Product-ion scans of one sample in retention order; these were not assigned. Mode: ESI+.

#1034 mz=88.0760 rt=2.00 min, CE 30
  70.0662 / 24%
  72.9987 / 2%
  88.0763 / 100%

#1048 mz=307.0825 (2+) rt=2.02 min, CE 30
  76.0400 / 24%
  84.0447 / 92%
  130.0496 / 100%
  177.0329 / 32%
  179.0493 / 24%
  231.0448 / 37%
  235.0192 / 21%
  243.0443 / 12%
  257.0757 / 12%
  355.0725 / 16%

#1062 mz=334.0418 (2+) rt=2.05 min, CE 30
  76.0401 / 33%
  84.0448 / 100%
  130.0496 / 93%
  142.0326 / 18%
  170.0267 / 16%
  211.0728 / 15%
  231.0449 / 52%
  288.0629 / 27%
  359.9959 / 50%
  362.0084 / 15%

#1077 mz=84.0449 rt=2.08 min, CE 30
  55.0552 / 1%
  56.0503 / 27%
  84.0455 / 100%

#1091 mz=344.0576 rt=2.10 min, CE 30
  124.0365 / 6%
  152.0323 / 65%
  170.0420 / 100%
  197.0047 / 6%
  215.0157 / 87%
  226.9756 / 4%
  238.9735 / 10%
  284.0384 / 6%
  344.0580 / 75%

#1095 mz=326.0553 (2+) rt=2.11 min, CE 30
  84.0447 / 21%
  98.9845 / 100%
  130.0495 / 21%
  174.9926 / 30%
  181.0613 / 11%
  239.0266 / 16%
  257.0747 / 25%
  261.5343 / 12%
  344.0224 / 21%
  378.0107 / 20%

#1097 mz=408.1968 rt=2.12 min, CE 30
  86.0970 / 100%
  219.1343 / 27%
  231.0440 / 8%

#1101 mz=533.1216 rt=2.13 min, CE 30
  70.8991 / 9%
  152.0324 / 19%
  170.0420 / 46%
  215.0158 / 25%
  344.0584 / 100%
  345.0651 / 5%

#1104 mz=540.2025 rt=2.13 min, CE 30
  86.0970 / 100%
  219.1345 / 36%

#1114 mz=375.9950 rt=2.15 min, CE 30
  70.0856 / 21%
  143.9736 / 21%
  155.9743 / 100%
  173.9850 / 58%
  185.9838 / 35%
  214.0173 / 27%
  225.9804 / 28%
  227.9931 / 29%
  243.9920 / 51%
  259.9847 / 36%

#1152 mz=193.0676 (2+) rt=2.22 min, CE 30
  56.0502 / 43%
  88.0221 / 19%
  136.0624 / 100%
  137.0671 / 4%
  170.0651 / 85%
  170.5669 / 12%
  284.0796 / 18%

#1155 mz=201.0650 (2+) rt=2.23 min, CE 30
  56.0503 / 30%
  74.0246 / 28%
  102.0553 / 9%
  136.0625 / 100%
  137.0672 / 5%
  192.5523 / 13%
  300.0738 / 10%

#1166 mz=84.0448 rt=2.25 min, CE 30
  55.0553 / 2%
  56.0503 / 20%
  69.9501 / 2%
  84.0447 / 100%

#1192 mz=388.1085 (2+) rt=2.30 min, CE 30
  74.0065 / 32%
  76.0401 / 27%
  84.0448 / 48%
  127.0391 / 22%
  130.0495 / 100%
  136.0623 / 25%
  177.0328 / 38%
  231.0443 / 25%
  243.0446 / 23%
  355.0717 / 25%

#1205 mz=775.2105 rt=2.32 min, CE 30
  130.0494 / 27%
  164.0708 / 15%
  177.0326 / 100%
  231.0444 / 63%
  235.0221 / 19%
  238.0721 / 34%
  243.0441 / 28%
  256.0806 / 20%
  355.0719 / 32%
  421.0815 / 28%

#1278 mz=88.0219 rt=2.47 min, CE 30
  69.0708 / 5%
  70.0657 / 100%
  72.9988 / 6%

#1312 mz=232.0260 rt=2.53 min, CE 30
  69.0706 / 4%
  86.0970 / 100%
  188.0361 / 13%
  204.0320 / 6%
  232.0267 / 10%

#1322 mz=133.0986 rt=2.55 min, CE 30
  69.0707 / 9%
  71.0187 / 9%
  86.0970 / 100%
  87.1006 / 13%

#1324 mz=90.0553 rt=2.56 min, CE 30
  60.0452 / 12%
  71.0693 / 28%
  72.0818 / 100%
  72.9379 / 32%

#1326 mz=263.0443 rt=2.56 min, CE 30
  86.0970 / 100%
  132.1019 / 91%
  158.0272 / 4%
  173.9484 / 6%

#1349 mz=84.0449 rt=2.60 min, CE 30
  55.0552 / 2%
  56.0503 / 20%
  84.0447 / 100%

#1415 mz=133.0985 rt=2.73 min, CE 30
  70.6151 / 21%
  86.0971 / 100%
  87.1004 / 35%

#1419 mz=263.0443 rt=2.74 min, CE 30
  86.0970 / 100%
  132.1019 / 98%
  158.0268 / 5%

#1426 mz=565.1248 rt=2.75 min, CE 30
  258.9824 / 7%
  273.9714 / 5%
  286.9807 / 11%
  317.0135 / 4%
  343.9975 / 17%
  361.0012 / 12%
  362.0128 / 100%
  363.0157 / 10%
  380.0223 / 39%

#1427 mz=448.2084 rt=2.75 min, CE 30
  86.0970 / 13%
  158.0264 / 6%
  212.0389 / 8%
  226.1118 / 20%
  258.1028 / 8%
  271.1119 / 13%
  289.1224 / 22%
  299.1048 / 17%
  317.1151 / 100%
  318.1187 / 11%

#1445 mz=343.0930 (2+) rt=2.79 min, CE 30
  76.0401 / 29%
  84.0447 / 80%
  130.0497 / 100%
  156.0648 / 46%
  177.0329 / 17%
  179.0494 / 23%
  235.0190 / 21%
  243.0441 / 37%
  257.0790 / 19%
  380.1133 / 30%

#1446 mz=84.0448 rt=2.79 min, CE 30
  55.0552 / 2%
  56.0503 / 19%
  84.0447 / 100%

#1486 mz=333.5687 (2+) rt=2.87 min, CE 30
  97.0289 / 13%
  125.0712 / 10%
  136.0623 / 100%
  216.0271 / 8%
  232.0834 / 9%
  301.0557 / 7%
  302.0402 / 33%
  320.0543 / 27%
  338.0667 / 8%
  348.0690 / 10%

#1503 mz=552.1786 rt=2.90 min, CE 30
  152.0572 / 100%

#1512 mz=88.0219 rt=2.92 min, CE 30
  56.0503 / 5%
  70.0657 / 100%
  72.9987 / 11%

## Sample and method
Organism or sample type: Homo sapiens
Mass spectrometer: Agilent 6545 QTOF
Run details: extract: 80% methanol; genotype: control (empty vector); material: breast cancer cells; strain: MDA-MB-231; chromatography: Reversed phase; Agilent InfityLab Poroshell 120 SB-C18 (100 x 2.1mm, 2.7um)
Data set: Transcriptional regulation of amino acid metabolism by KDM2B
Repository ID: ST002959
